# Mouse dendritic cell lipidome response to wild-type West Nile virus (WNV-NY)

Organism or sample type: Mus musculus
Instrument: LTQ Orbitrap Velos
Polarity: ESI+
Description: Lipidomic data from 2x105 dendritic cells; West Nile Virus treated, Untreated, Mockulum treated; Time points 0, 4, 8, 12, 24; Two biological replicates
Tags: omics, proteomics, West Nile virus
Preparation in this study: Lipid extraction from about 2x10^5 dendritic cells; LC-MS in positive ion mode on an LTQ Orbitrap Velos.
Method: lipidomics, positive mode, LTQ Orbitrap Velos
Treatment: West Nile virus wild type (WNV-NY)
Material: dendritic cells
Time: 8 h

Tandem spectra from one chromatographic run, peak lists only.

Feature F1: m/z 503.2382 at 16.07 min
135.1185 ... 1
149.0383 ... 2
165.0331 ... 2
217.1011 ... 41
241.0645 ... 1
297.1283 ... 2
315.1389 ... 3
353.1911 ... 13
371.2022 ... 3
391.1113 ... 1
447.1740 ... 43
503.2372 ... 100

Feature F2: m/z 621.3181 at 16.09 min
147.1185 ... 3
159.0826 ... 3
213.1664 ... 5
215.1450 ... 10
223.0541 ... 8
271.2081 ... 18
279.1169 ... 16
335.1805 ... 15
377.0971 ... 4
433.1580 ... 24
453.1276 ... 9
509.1902 ... 32
565.2507 ... 4
621.3157 ... 100

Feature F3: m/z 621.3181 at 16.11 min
215.1398 ... 4
241.2498 ... 9
271.2073 ... 19
279.1145 ... 8
335.2540 ... 22
351.1716 ... 3
433.2615 ... 15
434.2680 ... 3
453.2273 ... 8
509.3244 ... 53
563.8690 ... 4
565.2989 ... 100
603.3743 ... 5
604.4120 ... 5

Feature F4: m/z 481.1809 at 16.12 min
113.0010 ... 9
165.0329 ... 21
175.0168 ... 5
181.0276 ... 15
195.0435 ... 100
227.0486 ... 4
231.0816 ... 4
257.0594 ... 2
283.1113 ... 6
313.1229 ... 21
369.0527 ... 15
369.1868 ... 11
425.1165 ... 76
481.1804 ... 9

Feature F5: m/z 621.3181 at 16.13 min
215.2010 ... 3
241.1759 ... 11
271.1765 ... 17
279.1595 ... 4
335.1632 ... 19
377.1905 ... 4
433.1957 ... 18
453.1899 ... 5
509.2246 ... 47
557.1198 ... 4
565.2542 ... 100
577.0890 ... 4
603.3644 ... 5
612.6339 ... 6

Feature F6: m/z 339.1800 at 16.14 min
141.1253 ... 3
142.9401 ... 9
184.8790 ... 4
227.0491 ... 41
247.0230 ... 3
283.1123 ... 100
297.1560 ... 5

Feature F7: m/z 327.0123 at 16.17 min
98.9853 ... 100
174.9940 ... 24
251.0031 ... 2

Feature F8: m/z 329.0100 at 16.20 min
98.9853 ... 100
174.9940 ... 27
176.9909 ... 13
251.0020 ... 2
252.9999 ... 4
268.2662 ... 3

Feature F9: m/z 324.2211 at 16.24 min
82.0876 ... 8
206.1118 ... 5
209.0188 ... 4
226.2699 ... 4
264.2064 ... 4
265.2634 ... 7
266.2635 ... 5
278.2046 ... 5
279.2308 ... 100
282.2476 ... 10
289.1056 ... 5
297.1853 ... 4
306.2815 ... 59
307.3061 ... 39

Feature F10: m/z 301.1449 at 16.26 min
173.1456 ... 10
177.1215 ... 3
195.2139 ... 3
213.1358 ... 4
240.1602 ... 100
241.0655 ... 9
243.0274 ... 6
245.1625 ... 4
253.1473 ... 3
255.2429 ... 32
259.1848 ... 6
273.2069 ... 6
282.1797 ... 3
283.2062 ... 67

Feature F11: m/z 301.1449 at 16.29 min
171.1338 ... 6
173.2152 ... 12
187.1008 ... 7
227.1657 ... 21
229.1423 ... 10
235.2092 ... 5
240.2819 ... 100
245.1819 ... 22
255.2516 ... 24
265.2467 ... 7
269.2426 ... 5
283.2027 ... 81
284.1933 ... 10
291.8029 ... 7

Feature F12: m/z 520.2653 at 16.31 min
325.3582 ... 3
358.2213 ... 3
397.3380 ... 4
415.3738 ... 4
418.3931 ... 3
460.4139 ... 7
461.6640 ... 3
475.4803 ... 18
476.3199 ... 5
485.4366 ... 8
500.3036 ... 5
502.2956 ... 28
503.3583 ... 100
510.8020 ... 3

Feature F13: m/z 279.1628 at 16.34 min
95.1337 ... 5
123.1104 ... 8
137.1709 ... 6
148.9836 ... 61
151.1583 ... 5
167.0905 ... 5
205.0128 ... 100
223.0869 ... 13
233.2248 ... 6
243.2115 ... 21
244.2524 ... 6
251.1770 ... 7
261.1898 ... 71
262.2519 ... 21

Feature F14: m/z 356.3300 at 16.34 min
91.0591 ... 8
96.1002 ... 9
108.0458 ... 23
111.8890 ... 8
199.0743 ... 12
223.7700 ... 8
230.0309 ... 9
285.0122 ... 34
286.0127 ... 100
287.0098 ... 44

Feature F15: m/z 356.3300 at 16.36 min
199.1168 ... 19
245.1298 ... 24
255.2762 ... 20
256.2766 ... 27
267.0901 ... 47
268.1033 ... 48
286.0940 ... 23
297.1385 ... 25
300.2575 ... 56
311.0803 ... 100
311.7022 ... 23
326.1680 ... 69
339.3229 ... 96
340.2186 ... 26

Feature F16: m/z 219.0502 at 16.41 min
95.0623 ... 9
135.1487 ... 10
139.1061 ... 3
140.9369 ... 100
145.1789 ... 5
147.1253 ... 3
149.0576 ... 8
149.9711 ... 9
163.1148 ... 16
174.8915 ... 10
177.1451 ... 12
178.0555 ... 5
191.1985 ... 4
201.2035 ... 13

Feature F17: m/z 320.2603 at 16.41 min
105.0711 ... 4
174.8999 ... 2
176.9526 ... 3
183.1599 ... 2
194.8663 ... 2
222.7806 ... 2
287.8922 ... 2
302.2129 ... 3
302.2508 ... 8
303.2553 ... 12
308.8210 ... 2
320.2605 ... 100

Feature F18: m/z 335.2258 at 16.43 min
108.9965 ... 25
110.9733 ... 27
133.0869 ... 40
149.0250 ... 45
195.1248 ... 36
335.2263 ... 100

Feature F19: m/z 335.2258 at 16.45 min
133.1169 ... 19
149.0532 ... 13
195.1418 ... 86
229.2462 ... 21
257.2509 ... 13
263.1794 ... 12
279.1453 ... 12
289.3051 ... 15
291.2055 ... 12
293.1608 ... 23
299.1681 ... 12
303.1559 ... 17
317.2082 ... 100
318.1621 ... 14

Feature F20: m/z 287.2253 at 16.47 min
97.0061 ... 4
98.9854 ... 4
111.0216 ... 2
125.0011 ... 6
160.9781 ... 7
162.9751 ... 3
177.0694 ... 100
222.9710 ... 3
224.9681 ... 7
244.2660 ... 6
245.2696 ... 13
269.1930 ... 3
269.2711 ... 2

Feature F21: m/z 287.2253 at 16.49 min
177.0714 ... 88
199.1296 ... 10
224.9757 ... 15
227.2016 ... 11
229.2877 ... 7
241.1877 ... 12
244.2570 ... 5
245.2112 ... 51
251.1681 ... 7
255.1487 ... 100
269.1862 ... 72
270.1708 ... 17
273.2135 ... 13
278.7759 ... 6

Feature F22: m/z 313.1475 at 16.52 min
91.0636 ... 25
148.9773 ... 22
205.0978 ... 92
239.1728 ... 16
241.2188 ... 34
247.2344 ... 16
253.2254 ... 24
255.1194 ... 17
267.2827 ... 68
277.2024 ... 14
281.2638 ... 31
295.2053 ... 100
296.2818 ... 24
304.2518 ... 26

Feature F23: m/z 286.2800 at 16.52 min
104.0717 ... 2
125.0012 ... 2
160.9782 ... 2
222.9706 ... 1
224.9680 ... 3
226.2554 ... 5
244.2659 ... 61
268.2662 ... 11
286.2769 ... 100

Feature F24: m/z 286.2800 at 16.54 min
177.0213 ... 15
224.9738 ... 5
226.1793 ... 10
229.0118 ... 2
230.2008 ... 2
236.2424 ... 2
241.1496 ... 2
244.2265 ... 100
245.1882 ... 5
254.1851 ... 6
258.2625 ... 3
268.2660 ... 46
269.3024 ... 11
276.8976 ... 6

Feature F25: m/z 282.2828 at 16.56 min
111.0786 ... 3
123.1353 ... 3
149.1604 ... 5
165.2007 ... 3
195.2021 ... 2
198.2365 ... 3
212.1245 ... 4
223.1772 ... 3
226.2468 ... 7
246.1962 ... 3
247.2225 ... 53
254.2503 ... 3
264.2288 ... 13
265.2380 ... 100

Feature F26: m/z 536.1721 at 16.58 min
149.0464 ... 50
167.0571 ... 23
221.0868 ... 8
223.0661 ... 8
239.0966 ... 8
281.0541 ... 44
297.0844 ... 2
299.0649 ... 100
326.9678 ... 2
341.0200 ... 5
344.9803 ... 20
359.0317 ... 17
415.0410 ... 49
457.7172 ... 2

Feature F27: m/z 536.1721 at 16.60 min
281.0732 ... 24
299.1822 ... 2
502.1961 ... 3
503.1758 ... 38
517.4733 ... 4
519.1184 ... 100

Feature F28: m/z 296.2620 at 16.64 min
170.0950 ... 3
233.2259 ... 19
243.2157 ... 4
261.2133 ... 25
278.2720 ... 26
279.2307 ... 100

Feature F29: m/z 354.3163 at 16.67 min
175.1039 ... 61
223.1328 ... 6
255.1431 ... 10
266.9433 ... 100
292.9426 ... 6
295.2034 ... 7
297.2453 ... 11
308.3030 ... 12
309.2594 ... 5
310.1620 ... 6
325.3614 ... 6
336.2759 ... 65
337.2663 ... 77
339.2503 ... 6

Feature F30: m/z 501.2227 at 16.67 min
117.0111 ... 3
313.0631 ... 6
321.0308 ... 4
347.0838 ... 2
371.1447 ... 5
377.0952 ... 19
389.0939 ... 2
427.2090 ... 2
433.1566 ... 5
445.1585 ... 84
501.2226 ... 100

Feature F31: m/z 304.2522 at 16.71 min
184.0976 ... 16
185.1702 ... 11
194.2490 ... 10
199.0459 ... 23
230.2405 ... 35
256.3148 ... 15
258.1701 ... 12
259.1647 ... 10
268.3069 ... 47
269.1447 ... 15
272.3325 ... 11
277.1293 ... 13
286.2689 ... 100
287.1469 ... 19

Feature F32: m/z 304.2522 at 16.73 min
122.1043 ... 16
174.1725 ... 10
234.1849 ... 7
240.2595 ... 11
241.0584 ... 8
247.3104 ... 9
258.2364 ... 39
259.2169 ... 8
261.8127 ... 19
269.1065 ... 10
283.9199 ... 8
286.2241 ... 100
287.1554 ... 26
295.7190 ... 16

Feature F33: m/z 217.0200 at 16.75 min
107.1471 ... 20
111.1028 ... 47
114.0917 ... 12
129.0222 ... 14
133.0247 ... 28
147.1399 ... 20
155.0734 ... 90
158.0430 ... 11
159.0942 ... 17
171.1355 ... 16
173.0532 ... 100
174.0359 ... 13
175.9824 ... 82
199.0533 ... 33

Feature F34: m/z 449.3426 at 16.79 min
109.0654 ... 8
179.0676 ... 11
207.9517 ... 5
242.9896 ... 12
337.0297 ... 5
389.3232 ... 13
390.2795 ... 4
393.0982 ... 100
393.9644 ... 5
406.8501 ... 6
413.3375 ... 10
431.4297 ... 65
432.3362 ... 23
433.2684 ... 11

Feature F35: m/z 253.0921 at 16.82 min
151.1030 ... 11
165.1556 ... 7
169.0142 ... 6
175.0230 ... 21
177.0244 ... 11
192.9739 ... 16
195.1062 ... 11
197.1342 ... 9
207.1460 ... 9
211.0048 ... 28
217.2303 ... 19
221.2806 ... 11
235.1670 ... 100
243.9993 ... 6

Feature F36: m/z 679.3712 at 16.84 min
223.0313 ... 14
397.4126 ... 16
460.3706 ... 13
500.3669 ... 17
538.9888 ... 13
581.9174 ... 17
595.1215 ... 20
643.4929 ... 20
647.3427 ... 15
652.0892 ... 20
653.0554 ... 19
661.1659 ... 100
662.4122 ... 29
671.0193 ... 21

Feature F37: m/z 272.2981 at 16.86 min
114.0017 ... 5
171.1657 ... 3
201.1986 ... 5
212.1569 ... 9
215.2546 ... 4
216.1320 ... 3
217.1941 ... 7
227.2657 ... 5
231.0648 ... 5
237.0935 ... 4
240.2424 ... 11
255.2914 ... 100
256.1490 ... 3
263.1787 ... 3

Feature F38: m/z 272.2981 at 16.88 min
128.1637 ... 4
190.0899 ... 4
198.0511 ... 6
201.1657 ... 5
212.2138 ... 4
216.1104 ... 14
227.1776 ... 4
229.1690 ... 7
236.2508 ... 5
240.1851 ... 13
244.2529 ... 10
254.1620 ... 61
255.1868 ... 100
264.2179 ... 5

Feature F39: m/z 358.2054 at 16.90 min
191.1680 ... 20
243.2494 ... 2
269.2739 ... 4
295.3392 ... 5
298.3203 ... 4
309.2115 ... 4
313.1456 ... 100
315.9119 ... 3
340.1871 ... 15
341.2128 ... 19
349.8823 ... 5

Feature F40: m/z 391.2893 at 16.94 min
113.1306 ... 33
148.9772 ... 100
167.0615 ... 16
261.1223 ... 7
279.0936 ... 79
304.3557 ... 2
331.3341 ... 5
335.1573 ... 3
345.3379 ... 5
346.4278 ... 2
355.3940 ... 3
363.3658 ... 2
373.2366 ... 20
374.0775 ... 4

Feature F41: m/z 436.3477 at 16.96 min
307.3018 ... 5
321.0238 ... 6
323.0793 ... 8
323.9810 ... 6
376.3813 ... 5
380.1770 ... 4
389.7361 ... 5
391.2661 ... 100
402.2718 ... 4
418.3536 ... 19
419.3962 ... 22
420.1944 ... 5
427.3064 ... 8
428.3920 ... 9

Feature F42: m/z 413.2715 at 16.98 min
171.0441 ... 5
211.1489 ... 5
269.2542 ... 11
287.1840 ... 4
301.1590 ... 37
302.1707 ... 6
307.3347 ... 4
313.1146 ... 64
353.3238 ... 10
367.2985 ... 8
369.1519 ... 9
395.3642 ... 47
396.2843 ... 14
413.2675 ... 100

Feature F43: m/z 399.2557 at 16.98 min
98.9852 ... 10
101.0971 ... 16
125.0013 ... 7
143.0117 ... 21
199.0749 ... 100
213.0561 ... 7
225.0893 ... 2
243.1017 ... 3
296.2969 ... 5
299.1647 ... 23

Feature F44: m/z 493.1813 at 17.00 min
147.1181 ... 17
163.0157 ... 4
181.0281 ... 10
189.1652 ... 3
260.9950 ... 100
337.0270 ... 25
369.1855 ... 14
393.0905 ... 36
449.1529 ... 45
493.1854 ... 3

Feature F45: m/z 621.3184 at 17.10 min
215.0419 ... 7
241.1427 ... 10
271.2078 ... 16
279.2057 ... 4
321.0591 ... 4
335.2161 ... 18
433.2114 ... 19
453.1759 ... 6
509.1970 ... 44
563.0731 ... 3
565.2721 ... 100
603.4062 ... 26
604.4374 ... 88
612.5564 ... 5

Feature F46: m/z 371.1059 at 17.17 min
116.9692 ... 19
118.9848 ... 2
159.0166 ... 2
192.8999 ... 2
195.0380 ... 100
268.9527 ... 9
285.0123 ... 8
310.9998 ... 7
329.0108 ... 6
355.0728 ... 5

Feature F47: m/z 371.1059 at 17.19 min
129.0825 ... 6
146.9888 ... 4
195.0963 ... 7
241.1852 ... 5
259.1861 ... 19
295.1285 ... 3
311.0918 ... 5
325.3423 ... 3
328.9955 ... 22
330.0818 ... 2
353.2623 ... 13
355.0333 ... 100
355.8055 ... 3

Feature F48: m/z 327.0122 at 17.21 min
98.9854 ... 100
174.9941 ... 24
251.0029 ... 2

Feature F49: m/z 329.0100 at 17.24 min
98.9853 ... 100
174.9940 ... 26
176.9910 ... 12
195.0377 ... 2
252.9995 ... 5
268.2664 ... 10

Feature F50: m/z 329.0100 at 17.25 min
174.9583 ... 10
176.9624 ... 6
251.0137 ... 56
252.1294 ... 4
253.0258 ... 100
253.9156 ... 2
268.2843 ... 19
311.2374 ... 14

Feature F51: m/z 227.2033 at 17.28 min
109.1300 ... 4
125.1394 ... 5
143.0120 ... 3
149.1039 ... 3
157.2058 ... 7
169.1808 ... 3
173.1711 ... 4
177.2129 ... 16
181.2081 ... 11
191.1595 ... 24
192.1622 ... 3
195.1664 ... 22
209.1221 ... 100
210.0826 ... 11

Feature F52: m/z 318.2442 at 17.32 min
139.1567 ... 1
276.1626 ... 1
289.9728 ... 1
315.1645 ... 1
318.2434 ... 100

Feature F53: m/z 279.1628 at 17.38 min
137.1300 ... 5
148.9819 ... 46
153.1502 ... 4
167.1399 ... 7
191.1688 ... 5
195.1652 ... 4
204.9969 ... 100
209.1380 ... 4
217.1563 ... 3
223.2005 ... 9
247.2163 ... 3
251.3094 ... 4
261.1862 ... 50
262.0876 ... 7

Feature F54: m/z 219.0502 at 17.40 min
95.0975 ... 7
117.1353 ... 4
119.1233 ... 3
121.1068 ... 5
135.1250 ... 9
141.0401 ... 100
145.1442 ... 31
149.1209 ... 6
159.0436 ... 10
161.0415 ... 10
177.1751 ... 21
177.9442 ... 4
191.1920 ... 7
201.1297 ... 19

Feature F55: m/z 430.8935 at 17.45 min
208.9027 ... 12
311.3127 ... 8
318.9698 ... 51
319.8679 ... 3
320.9343 ... 100
321.7358 ... 3
340.9691 ... 8
342.0156 ... 14
343.0802 ... 35
344.0837 ... 3
367.3062 ... 4
371.2884 ... 7
412.2914 ... 20
413.1571 ... 53

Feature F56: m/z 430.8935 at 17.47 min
99.1196 ... 3
209.0112 ... 11
210.8538 ... 3
311.3510 ... 8
318.9512 ... 60
320.9131 ... 100
341.0877 ... 7
342.1229 ... 15
343.0167 ... 20
385.4174 ... 4
386.3525 ... 4
413.2935 ... 38
414.3798 ... 4
422.3328 ... 3

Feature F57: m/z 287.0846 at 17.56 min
177.0240 ... 98
187.0484 ... 6
199.1798 ... 8
213.2393 ... 7
224.9220 ... 10
231.0573 ... 12
241.1319 ... 13
244.2290 ... 100
245.2348 ... 37
255.1788 ... 88
259.2766 ... 6
268.2257 ... 24
269.2404 ... 62
273.0605 ... 8

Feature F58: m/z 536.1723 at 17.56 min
149.0463 ... 50
167.0571 ... 22
221.0867 ... 7
223.0654 ... 9
239.0974 ... 8
281.0541 ... 45
299.0648 ... 100
341.0213 ... 7
344.9797 ... 18
359.0327 ... 16
415.0410 ... 47
449.2021 ... 6
503.1164 ... 3
506.2241 ... 4

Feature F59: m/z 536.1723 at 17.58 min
281.0374 ... 29
299.2432 ... 3
449.3210 ... 4
503.1607 ... 35
506.2884 ... 2
517.5322 ... 3
519.1125 ... 100
527.5663 ... 2

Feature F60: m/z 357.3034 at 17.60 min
71.0611 ... 6
113.0655 ... 10
115.0117 ... 51
133.0345 ... 34
227.0688 ... 40
228.2035 ... 36
245.2122 ... 100
267.1465 ... 20
269.0169 ... 14
297.1579 ... 16
312.1408 ... 14
327.0057 ... 9
339.1658 ... 41
340.2145 ... 60

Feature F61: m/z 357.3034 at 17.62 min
115.1217 ... 37
132.9488 ... 16
227.2104 ... 62
228.0718 ... 42
245.1683 ... 100
246.0893 ... 9
267.0837 ... 9
269.0558 ... 31
297.2773 ... 16
312.3582 ... 23
327.0929 ... 11
339.1906 ... 84
340.2605 ... 93
341.0855 ... 18

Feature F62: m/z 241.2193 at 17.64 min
109.0937 ... 5
125.0998 ... 4
135.0129 ... 5
143.0106 ... 4
157.2019 ... 4
159.1846 ... 5
181.1437 ... 4
185.2267 ... 13
191.1885 ... 20
195.2115 ... 6
199.2410 ... 8
205.2327 ... 26
209.2170 ... 100
223.1823 ... 74

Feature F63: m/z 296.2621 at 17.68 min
170.1698 ... 2
233.1712 ... 3
243.0568 ... 4
261.1758 ... 12
278.2719 ... 13
279.2256 ... 100

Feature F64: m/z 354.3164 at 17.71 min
103.0610 ... 100
175.0922 ... 61
225.0496 ... 6
266.9867 ... 63
268.9238 ... 9
291.1368 ... 7
294.2047 ... 5
309.3044 ... 11
312.3661 ... 6
318.3303 ... 7
325.1519 ... 7
336.3081 ... 44
337.3335 ... 44
339.2206 ... 5

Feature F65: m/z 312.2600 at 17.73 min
95.0863 ... 25
101.9916 ... 17
230.2134 ... 45
253.8893 ... 25
266.2017 ... 100
277.0436 ... 24
277.2196 ... 44
282.1930 ... 23
284.9758 ... 42
300.9687 ... 30
301.0943 ... 24

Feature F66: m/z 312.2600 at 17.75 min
134.9987 ... 8
151.1214 ... 7
183.1432 ... 100
226.2385 ... 3
240.2372 ... 23
251.9434 ... 3
267.2590 ... 10
276.2313 ... 8
277.2446 ... 11
282.3092 ... 8
284.3030 ... 10
294.2217 ... 85
295.2448 ... 44
304.0141 ... 12

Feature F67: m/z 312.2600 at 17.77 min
183.1147 ... 87
207.2354 ... 7
240.2504 ... 31
249.1216 ... 7
253.3009 ... 18
257.2514 ... 6
258.2807 ... 8
266.2958 ... 25
276.2115 ... 8
277.1903 ... 21
282.3531 ... 11
283.2585 ... 7
294.3330 ... 100
295.2528 ... 74

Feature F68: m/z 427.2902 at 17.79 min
111.1253 ... 13
129.1025 ... 16
185.1202 ... 21
217.1228 ... 8
315.1528 ... 100
329.2018 ... 19
351.0406 ... 11
367.2747 ... 10
369.1095 ... 15
382.2549 ... 10
391.1984 ... 17
392.2697 ... 13
409.2724 ... 90
410.2247 ... 50

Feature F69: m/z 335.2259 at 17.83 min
89.0498 ... 4
148.9767 ... 59
177.1157 ... 4
195.1300 ... 12
205.0100 ... 100
223.0225 ... 66
229.2063 ... 6
233.0830 ... 5
261.1567 ... 5
293.1349 ... 5
299.2776 ... 8
317.3193 ... 21
318.2188 ... 5
335.2287 ... 4

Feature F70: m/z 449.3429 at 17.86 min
179.0578 ... 34
374.8371 ... 11
389.2055 ... 14
391.3295 ... 11
393.2498 ... 82
394.2601 ... 11
405.2551 ... 31
413.2617 ... 10
420.3569 ... 14
431.3543 ... 100
432.3304 ... 25
433.2417 ... 21
440.0242 ... 29
444.1224 ... 11

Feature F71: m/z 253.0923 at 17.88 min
123.0619 ... 10
137.0966 ... 6
151.1556 ... 11
175.0542 ... 32
176.9673 ... 22
179.1680 ... 9
193.1328 ... 14
195.0367 ... 14
197.0079 ... 12
207.1923 ... 12
211.1011 ... 30
217.0910 ... 17
221.2586 ... 7
235.1332 ... 100

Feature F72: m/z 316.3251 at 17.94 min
179.1879 ... 9
188.1758 ... 13
214.1123 ... 11
228.2263 ... 26
241.2421 ... 26
242.2126 ... 18
257.1008 ... 15
270.2371 ... 41
273.0818 ... 12
274.1694 ... 13
298.2525 ... 90
299.2098 ... 38
300.0966 ... 10
307.2866 ... 100

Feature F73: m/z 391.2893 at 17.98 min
71.0724 ... 18
113.0573 ... 31
148.9582 ... 69
166.9687 ... 20
261.0463 ... 18
279.0941 ... 100
373.3465 ... 5

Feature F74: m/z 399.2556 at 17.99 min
98.9852 ... 10
101.0972 ... 17
125.0009 ... 7
143.0117 ... 23
199.0749 ... 100
213.0563 ... 4
243.1011 ... 5
299.1648 ... 24

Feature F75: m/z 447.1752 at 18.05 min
177.0534 ... 29
215.1784 ... 9
223.0262 ... 10
241.1324 ... 31
271.1217 ... 16
279.1130 ... 14
335.0833 ... 53
361.0197 ... 21
391.0675 ... 100
392.1066 ... 9
417.1289 ... 32
429.3454 ... 20
430.2372 ... 9
431.1300 ... 15

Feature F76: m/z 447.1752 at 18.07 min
177.0383 ... 15
215.0898 ... 14
223.1040 ... 7
241.1890 ... 23
271.1559 ... 19
279.1363 ... 12
289.2231 ... 7
335.0282 ... 54
361.0737 ... 31
391.0712 ... 100
392.1330 ... 8
417.2148 ... 37
429.1997 ... 15
431.1532 ... 30

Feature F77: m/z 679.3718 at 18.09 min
415.2673 ... 15
612.2460 ... 11
613.8770 ... 10
621.2865 ... 19
640.4214 ... 10
642.8394 ... 11
644.5132 ... 16
648.7326 ... 13
657.1870 ... 22
658.9311 ... 12
661.4750 ... 86
662.5013 ... 100
663.1116 ... 13
670.3375 ... 25

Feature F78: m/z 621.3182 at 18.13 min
159.0825 ... 2
213.1657 ... 3
215.1452 ... 11
223.0541 ... 10
243.1775 ... 3
271.2080 ... 19
279.1172 ... 16
335.1807 ... 14
377.0917 ... 2
433.1579 ... 22
453.1273 ... 10
509.1902 ... 28
565.2523 ... 4
621.3161 ... 100

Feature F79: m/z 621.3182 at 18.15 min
215.1777 ... 3
243.2127 ... 3
271.2007 ... 13
279.1497 ... 5
335.2344 ... 18
433.1870 ... 11
453.2362 ... 4
509.1969 ... 46
565.2714 ... 100
576.4316 ... 2
603.4583 ... 9
604.4916 ... 16

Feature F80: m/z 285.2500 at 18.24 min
111.0816 ... 5
158.1075 ... 6
187.0867 ... 8
197.1334 ... 9
211.1630 ... 12
225.1947 ... 14
229.0567 ... 9
235.2321 ... 7
243.2196 ... 9
253.1724 ... 100
257.3086 ... 14
267.2074 ... 29
276.9616 ... 5
285.2483 ... 5

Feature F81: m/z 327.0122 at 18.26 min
98.9853 ... 100
174.9940 ... 23

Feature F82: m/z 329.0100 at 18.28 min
98.9853 ... 100
174.9941 ... 24
176.9910 ... 13
195.0374 ... 3
252.9999 ... 4
268.2663 ... 55

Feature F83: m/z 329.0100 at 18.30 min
174.9238 ... 14
177.0449 ... 6
250.9381 ... 45
251.8104 ... 2
252.9246 ... 100
268.2415 ... 77
269.2254 ... 4
311.2610 ... 11

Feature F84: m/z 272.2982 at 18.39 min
173.1208 ... 5
180.1328 ... 16
203.2249 ... 18
210.0945 ... 5
214.1024 ... 13
216.1965 ... 16
217.1219 ... 44
225.2861 ... 6
226.1814 ... 14
228.1919 ... 8
240.2474 ... 17
245.1804 ... 10
254.3002 ... 48
255.2239 ... 100

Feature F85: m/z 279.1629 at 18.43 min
149.0633 ... 33
159.1315 ... 6
163.2042 ... 4
167.1438 ... 8
195.1792 ... 7
203.0446 ... 5
205.0211 ... 100
219.2256 ... 11
221.1007 ... 6
223.1216 ... 11
233.1584 ... 7
251.0911 ... 6
261.1740 ... 84
262.2371 ... 24

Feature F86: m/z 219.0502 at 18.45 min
117.0873 ... 3
123.0792 ... 4
137.0208 ... 3
141.0449 ... 100
145.1574 ... 7
149.0094 ... 10
157.0029 ... 3
159.0454 ... 22
161.1382 ... 3
163.1256 ... 5
163.9308 ... 6
177.1507 ... 2
178.0066 ... 10
201.1500 ... 20

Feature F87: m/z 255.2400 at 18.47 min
123.1247 ... 7
127.1029 ... 8
134.9905 ... 9
143.0598 ... 5
149.0945 ... 6
171.1748 ... 6
199.1845 ... 12
205.1639 ... 8
209.1841 ... 6
213.1515 ... 6
219.2390 ... 46
223.1941 ... 19
237.1485 ... 100
238.1805 ... 6

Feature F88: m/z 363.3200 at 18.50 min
89.0567 ... 19
107.1399 ... 4
133.0134 ... 17
149.0170 ... 4
151.1613 ... 3
177.0970 ... 20
195.1196 ... 100
247.1665 ... 13
257.2317 ... 27
265.1475 ... 5
301.2523 ... 7
307.0594 ... 9
319.3494 ... 5
345.2501 ... 9

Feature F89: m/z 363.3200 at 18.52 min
89.1021 ... 24
99.0873 ... 7
133.0258 ... 24
148.9499 ... 4
151.1866 ... 5
177.0413 ... 27
195.0454 ... 100
246.9965 ... 20
257.2167 ... 27
265.1260 ... 7
301.2278 ... 8
307.1648 ... 7
319.2614 ... 10
345.3311 ... 7

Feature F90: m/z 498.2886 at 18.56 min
106.0510 ... 100
134.0287 ... 4
155.0118 ... 12
173.0231 ... 4
220.8470 ... 3
261.1588 ... 3
271.8719 ... 4
313.2771 ... 90
326.2692 ... 7
341.8658 ... 4
354.1856 ... 4
382.3171 ... 5

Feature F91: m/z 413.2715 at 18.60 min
175.0459 ... 19
207.1990 ... 16
301.1387 ... 62
313.3029 ... 83
315.9073 ... 16
329.2063 ... 48
351.2901 ... 16
367.3152 ... 27
371.1284 ... 23
376.2675 ... 18
381.3997 ... 15
385.2703 ... 18
395.2777 ... 100
396.2241 ... 54
